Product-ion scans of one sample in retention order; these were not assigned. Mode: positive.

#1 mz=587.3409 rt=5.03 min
- abundant (> 33 %): 187.154, 201.166, 587.340
- less abundant (8–33 %): 100.120, 154.143, 165.155, 168.154, 183.160, 585.362
- low abundance (≤ 8 %): 112.114, 140.133, 267.162, 283.154, 385.258, 387.236

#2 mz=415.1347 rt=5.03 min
- abundant (> 33 %): 137.109, 149.082, 191.116, 279.113
- less abundant (8–33 %): 219.103, 261.105
- low abundance (≤ 8 %): 97.111, 243.097

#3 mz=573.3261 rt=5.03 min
- abundant (> 33 %): 173.142, 201.166, 573.326
- less abundant (8–33 %): 154.142, 183.160, 571.347
- low abundance (≤ 8 %): 168.154, 283.154, 373.220

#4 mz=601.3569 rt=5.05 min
- abundant (> 33 %): 201.165, 601.356
- less abundant (8–33 %): 100.120, 154.143, 165.155, 183.160, 283.154, 401.251
- low abundance (≤ 8 %): 112.114, 138.154, 168.154, 202.168

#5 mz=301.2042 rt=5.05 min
- abundant (> 33 %): 201.165
- less abundant (8–33 %): 100.120, 202.168
- low abundance (≤ 8 %): 112.113, 138.154, 154.142, 165.155, 168.154, 184.143, 283.154

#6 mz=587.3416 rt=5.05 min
- abundant (> 33 %): 187.154, 201.165, 587.341
- less abundant (8–33 %): 154.142, 165.155, 168.153, 183.160, 585.361
- low abundance (≤ 8 %): 112.114, 140.132, 151.144, 185.175, 267.162, 269.140, 283.154, 387.235

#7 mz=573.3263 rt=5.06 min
- abundant (> 33 %): 173.142, 201.166, 573.325
- less abundant (8–33 %): 140.133, 155.138
- low abundance (≤ 8 %): 112.114, 138.154, 165.155, 183.160, 283.154, 373.223

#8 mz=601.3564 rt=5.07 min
- abundant (> 33 %): 201.166, 601.357
- less abundant (8–33 %): 100.120, 154.143, 165.155, 183.160, 283.154, 401.251
- low abundance (≤ 8 %): 112.114, 138.154, 168.154, 202.169

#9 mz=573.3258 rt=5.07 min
- abundant (> 33 %): 173.142, 201.166, 573.325
- less abundant (8–33 %): 140.132, 155.138
- low abundance (≤ 8 %): 112.113, 165.155, 183.160, 283.154, 373.222

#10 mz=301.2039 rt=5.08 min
- abundant (> 33 %): 201.165
- less abundant (8–33 %): 100.120, 202.168
- low abundance (≤ 8 %): 112.114, 138.154, 154.143, 165.154, 183.159, 283.153

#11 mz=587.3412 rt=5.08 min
- abundant (> 33 %): 187.154, 201.165, 587.340
- less abundant (8–33 %): 100.120, 154.143, 165.155, 168.154, 183.160, 585.361
- low abundance (≤ 8 %): 112.113, 140.133, 151.144, 267.161, 269.140, 283.154, 385.259, 387.236, 401.250

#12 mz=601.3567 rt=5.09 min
- abundant (> 33 %): 201.165, 601.356
- less abundant (8–33 %): 100.120, 154.143, 165.155, 183.160, 283.154, 401.250
- low abundance (≤ 8 %): 112.114, 138.154, 168.154, 202.168

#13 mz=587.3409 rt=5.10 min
- abundant (> 33 %): 187.154, 201.165, 587.340
- less abundant (8–33 %): 100.120, 154.143, 165.155, 168.154, 183.160, 585.362
- low abundance (≤ 8 %): 112.114, 140.133, 151.145, 185.175, 267.162, 283.154, 385.257, 387.237

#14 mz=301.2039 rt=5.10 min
- abundant (> 33 %): 201.165
- less abundant (8–33 %): 100.120, 165.155, 202.168
- low abundance (≤ 8 %): 112.114, 138.153, 184.144, 283.154

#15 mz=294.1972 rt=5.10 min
- abundant (> 33 %): 187.154, 201.165
- less abundant (8–33 %): 112.114, 154.143, 168.153, 170.132, 194.160
- low abundance (≤ 8 %): 137.170, 283.152

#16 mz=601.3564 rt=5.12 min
- abundant (> 33 %): 201.165, 601.356
- less abundant (8–33 %): 100.120, 154.143, 165.155, 183.160, 283.154, 401.251
- low abundance (≤ 8 %): 112.114, 138.154, 168.154, 202.168

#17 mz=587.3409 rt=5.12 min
- abundant (> 33 %): 187.153, 201.165, 587.340
- less abundant (8–33 %): 100.120, 154.142, 165.155, 168.153, 183.160, 585.360
- low abundance (≤ 8 %): 112.114, 123.161, 140.132, 151.145, 213.162, 267.161, 269.141, 283.154, 385.257, 387.236, 401.251

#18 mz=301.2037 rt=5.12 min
- abundant (> 33 %): 201.165
- less abundant (8–33 %): 100.120, 165.155, 202.168
- low abundance (≤ 8 %): 112.113, 138.154, 154.142, 183.159, 283.154

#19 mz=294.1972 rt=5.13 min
- abundant (> 33 %): 187.153, 201.165
- less abundant (8–33 %): 112.113, 140.132, 154.143, 168.154, 170.133
- low abundance (≤ 8 %): 184.143, 267.160, 283.154

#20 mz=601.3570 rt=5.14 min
- abundant (> 33 %): 201.166, 601.356
- less abundant (8–33 %): 100.120, 154.143, 165.155, 183.160, 283.154, 401.251
- low abundance (≤ 8 %): 112.114, 138.154, 168.154, 202.168

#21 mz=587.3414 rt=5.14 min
- abundant (> 33 %): 187.153, 201.165, 587.341
- less abundant (8–33 %): 154.143, 183.160
- low abundance (≤ 8 %): 100.120, 112.114, 138.154, 140.132, 151.144, 165.155, 169.149, 188.156, 202.168, 269.141, 283.154, 387.236, 401.251, 585.362

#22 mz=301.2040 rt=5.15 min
- abundant (> 33 %): 201.165
- less abundant (8–33 %): 100.120, 202.168
- low abundance (≤ 8 %): 112.114, 138.154, 154.143, 165.155, 283.155

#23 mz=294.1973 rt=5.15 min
- abundant (> 33 %): 187.154, 201.165
- less abundant (8–33 %): 100.120, 112.114, 154.143, 165.155, 170.132, 194.159, 202.168
- low abundance (≤ 8 %): 140.133, 168.153, 183.160, 283.153, 294.197

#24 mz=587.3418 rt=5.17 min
- abundant (> 33 %): 187.154, 201.165, 587.342
- less abundant (8–33 %): 154.143, 183.160
- low abundance (≤ 8 %): 100.120, 112.114, 123.161, 138.154, 140.132, 151.144, 165.155, 169.149, 188.156, 202.168, 269.141, 283.154, 387.236, 401.250, 585.362

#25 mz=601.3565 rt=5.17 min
- abundant (> 33 %): 201.165, 601.357
- less abundant (8–33 %): 100.120, 165.155, 183.160, 283.154, 401.251
- low abundance (≤ 8 %): 112.114, 138.154, 154.143, 168.154, 202.168

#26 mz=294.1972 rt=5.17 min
- abundant (> 33 %): 187.154, 201.165
- less abundant (8–33 %): 100.120, 112.114, 154.143, 165.155, 170.132, 194.159, 202.168
- low abundance (≤ 8 %): 140.132, 168.153, 184.143, 283.154, 294.198

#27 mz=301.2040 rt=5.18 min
- abundant (> 33 %): 201.165
- less abundant (8–33 %): 100.120, 165.155, 184.144, 202.168
- low abundance (≤ 8 %): 112.114, 138.154, 154.143, 283.154

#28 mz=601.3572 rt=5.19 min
- abundant (> 33 %): 201.165, 601.356
- less abundant (8–33 %): 100.120, 154.143, 165.155, 183.160, 283.154, 401.251
- low abundance (≤ 8 %): 112.114, 138.154, 168.154, 202.168

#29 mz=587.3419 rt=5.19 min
- abundant (> 33 %): 187.153, 201.165, 585.361, 587.340
- less abundant (8–33 %): 100.120, 154.143, 165.155, 168.153, 183.160, 267.162
- low abundance (≤ 8 %): 112.114, 138.154, 140.132, 185.175, 269.141, 283.154, 385.257, 387.236, 401.251

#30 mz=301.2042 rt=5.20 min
- abundant (> 33 %): 201.165
- less abundant (8–33 %): 100.120, 165.155, 202.168
- low abundance (≤ 8 %): 112.114, 138.154, 154.142, 184.143, 283.153

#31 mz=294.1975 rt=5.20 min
- abundant (> 33 %): 100.120, 168.153, 201.165
- less abundant (8–33 %): 112.114, 154.143, 185.175, 187.153, 193.170, 267.161
- low abundance (≤ 8 %): 138.154, 140.169, 283.154

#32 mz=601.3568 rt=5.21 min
- abundant (> 33 %): 201.165, 601.356
- less abundant (8–33 %): 100.120, 154.143, 165.155, 183.160, 283.154, 401.250
- low abundance (≤ 8 %): 112.114, 137.170, 138.154, 168.153, 184.143, 202.168

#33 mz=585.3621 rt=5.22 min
- abundant (> 33 %): 168.153, 585.361
- less abundant (8–33 %): 100.120, 183.160, 185.175, 201.165, 267.162, 385.257
- low abundance (≤ 8 %): 112.114, 138.154, 154.143, 165.155, 187.154, 283.154, 285.170, 286.238, 367.247

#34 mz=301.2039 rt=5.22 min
- abundant (> 33 %): 201.165
- less abundant (8–33 %): 100.120, 202.168
- low abundance (≤ 8 %): 112.113, 138.154, 154.142, 165.154, 168.154, 184.143, 283.153

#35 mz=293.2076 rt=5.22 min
- abundant (> 33 %): 100.120, 168.154, 201.165
- less abundant (8–33 %): 112.114, 138.153, 165.155, 185.175, 193.170, 267.162
- low abundance (≤ 8 %): 140.169, 183.160

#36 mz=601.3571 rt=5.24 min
- abundant (> 33 %): 201.165, 601.356
- less abundant (8–33 %): 100.120, 154.143, 165.155, 183.160, 283.154, 401.250
- low abundance (≤ 8 %): 112.114, 137.170, 138.154, 140.132, 168.154, 184.144, 202.168

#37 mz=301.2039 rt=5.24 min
- abundant (> 33 %): 201.165
- less abundant (8–33 %): 100.120, 202.168
- low abundance (≤ 8 %): 112.114, 138.154, 154.143, 165.155, 168.153, 184.143, 283.154

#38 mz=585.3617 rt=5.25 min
- abundant (> 33 %): 168.154, 201.165, 585.362
- less abundant (8–33 %): 166.139, 183.160, 185.174, 267.162, 283.154, 385.258
- low abundance (≤ 8 %): 387.235, 500.276

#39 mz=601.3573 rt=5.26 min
- abundant (> 33 %): 201.166, 601.358
- less abundant (8–33 %): 100.120, 154.143, 165.155, 183.160, 283.154, 401.251
- low abundance (≤ 8 %): 112.114, 137.171, 138.154, 140.133, 166.139, 168.154, 184.144, 202.169

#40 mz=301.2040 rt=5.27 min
- abundant (> 33 %): 201.166
- less abundant (8–33 %): 100.120, 202.168
- low abundance (≤ 8 %): 112.114, 138.154, 154.143, 165.155, 184.144, 283.154

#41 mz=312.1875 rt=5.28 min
- abundant (> 33 %): 312.187
- less abundant (8–33 %): 84.171, 179.151
- low abundance (≤ 8 %): 201.166

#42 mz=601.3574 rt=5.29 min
- abundant (> 33 %): 201.166, 601.358
- less abundant (8–33 %): 100.120, 154.143, 165.155, 183.160, 283.154, 401.250
- low abundance (≤ 8 %): 112.114, 137.171, 138.154, 140.133, 166.139, 168.154, 184.144, 202.168

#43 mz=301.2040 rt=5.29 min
- abundant (> 33 %): 201.166
- less abundant (8–33 %): 100.120, 202.168
- low abundance (≤ 8 %): 112.114, 137.171, 138.154, 154.143, 165.155, 168.153, 183.160, 283.154

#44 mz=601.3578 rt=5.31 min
- abundant (> 33 %): 201.166, 601.358
- less abundant (8–33 %): 100.120, 154.143, 165.155, 183.160, 283.154, 401.251
- low abundance (≤ 8 %): 112.114, 137.170, 138.154, 140.133, 166.139, 168.154, 184.144, 202.168, 301.162, 402.253

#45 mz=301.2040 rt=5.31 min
- abundant (> 33 %): 201.165
- less abundant (8–33 %): 100.120, 165.155, 202.168
- low abundance (≤ 8 %): 112.114, 138.154, 154.143, 168.154, 184.144, 283.154

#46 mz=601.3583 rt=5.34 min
- abundant (> 33 %): 201.166, 601.358
- less abundant (8–33 %): 100.120, 154.143, 165.155, 166.139, 183.160, 184.144, 202.168, 283.154, 401.251
- low abundance (≤ 8 %): 112.114, 137.170, 138.154, 140.133, 168.154, 219.172, 284.158, 301.162, 402.254

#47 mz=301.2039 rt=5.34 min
- abundant (> 33 %): 201.165
- less abundant (8–33 %): 100.120, 202.168
- low abundance (≤ 8 %): 112.114, 138.154, 154.143, 165.155, 168.154, 183.160, 283.154

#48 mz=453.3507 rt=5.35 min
- abundant (> 33 %): 210.189, 453.350
- less abundant (8–33 %): 182.201, 226.228
- low abundance (≤ 8 %): 128.137

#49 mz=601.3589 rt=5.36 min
- abundant (> 33 %): 201.166, 601.357
- less abundant (8–33 %): 100.120, 138.154, 154.143, 165.155, 166.139, 183.160, 184.144, 202.168, 283.154, 401.251
- low abundance (≤ 8 %): 112.114, 137.170, 140.133, 168.154, 219.172, 284.157, 301.162, 402.254

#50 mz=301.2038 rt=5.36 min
- abundant (> 33 %): 201.165
- less abundant (8–33 %): 100.120, 165.155, 202.168
- low abundance (≤ 8 %): 112.114, 138.154, 154.143, 168.154, 184.144, 283.154

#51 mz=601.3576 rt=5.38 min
- abundant (> 33 %): 201.166, 601.358
- less abundant (8–33 %): 100.120, 154.143, 165.155, 183.160, 283.155, 401.251
- low abundance (≤ 8 %): 112.114, 137.171, 138.154, 140.133, 166.139, 168.154, 184.144, 202.169, 301.163

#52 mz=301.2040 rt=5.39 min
- abundant (> 33 %): 201.165
- less abundant (8–33 %): 100.120, 165.155, 202.168
- low abundance (≤ 8 %): 112.114, 138.155, 154.143, 168.154, 184.144, 283.154

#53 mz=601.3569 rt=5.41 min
- abundant (> 33 %): 201.166, 601.357
- less abundant (8–33 %): 100.120, 154.143, 165.155, 183.160, 283.154, 401.251
- low abundance (≤ 8 %): 112.114, 138.154, 140.133, 168.154, 202.169

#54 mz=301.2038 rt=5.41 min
- abundant (> 33 %): 201.165
- less abundant (8–33 %): 100.120, 202.168
- low abundance (≤ 8 %): 112.114, 138.154, 154.143, 165.155, 184.144, 283.154

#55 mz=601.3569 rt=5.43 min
- abundant (> 33 %): 201.166, 601.358
- less abundant (8–33 %): 100.120, 154.143, 165.156, 183.160, 283.155, 401.252
- low abundance (≤ 8 %): 112.114, 138.155, 168.154, 202.169

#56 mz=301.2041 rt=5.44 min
- abundant (> 33 %): 201.166
- less abundant (8–33 %): 100.120, 202.169
- low abundance (≤ 8 %): 112.114, 138.155, 165.155, 183.160, 283.154

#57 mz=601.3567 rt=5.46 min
- abundant (> 33 %): 201.166, 601.356
- less abundant (8–33 %): 100.120, 154.143, 165.155, 183.160, 202.168, 283.155, 401.251
- low abundance (≤ 8 %): 112.114, 138.154, 168.154

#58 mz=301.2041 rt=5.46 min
- abundant (> 33 %): 201.166
- less abundant (8–33 %): 100.120, 202.169
- low abundance (≤ 8 %): 112.114, 138.154, 154.143, 283.155, 301.204

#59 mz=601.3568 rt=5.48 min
- abundant (> 33 %): 201.165, 601.356
- less abundant (8–33 %): 100.120, 154.143, 165.155, 183.160, 283.154, 401.251
- low abundance (≤ 8 %): 112.114, 138.154, 168.154

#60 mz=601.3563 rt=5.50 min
- abundant (> 33 %): 201.166, 601.356
- less abundant (8–33 %): 100.120, 138.154, 154.143, 165.155, 183.160, 283.154, 401.252
- low abundance (≤ 8 %): 112.114

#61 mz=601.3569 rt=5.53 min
- abundant (> 33 %): 201.166, 601.355
- less abundant (8–33 %): 100.121, 154.143, 165.155, 183.160, 283.155, 401.252
- low abundance (≤ 8 %): 112.114, 138.155

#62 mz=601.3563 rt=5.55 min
- abundant (> 33 %): 201.166, 601.356
- less abundant (8–33 %): 100.121, 138.155, 154.143, 165.155, 183.160, 283.154, 401.252
- low abundance (≤ 8 %): 112.114, 399.234

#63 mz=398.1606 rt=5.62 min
- abundant (> 33 %): 182.097, 266.135, 398.160
- less abundant (8–33 %): 201.166, 248.128
- low abundance (≤ 8 %): 194.094

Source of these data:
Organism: Streptomyces sp.
Material: culture supernatant and cell pellet extract
Time: 6 days
Medium: R5A
Method: positive mode LC-MS/MS
Strain: SCSIO 001680 (strain 63)
Study: Streptomyces sp. SCSIO 001680 associated with nudibranch
Tags: streptomyces metablom
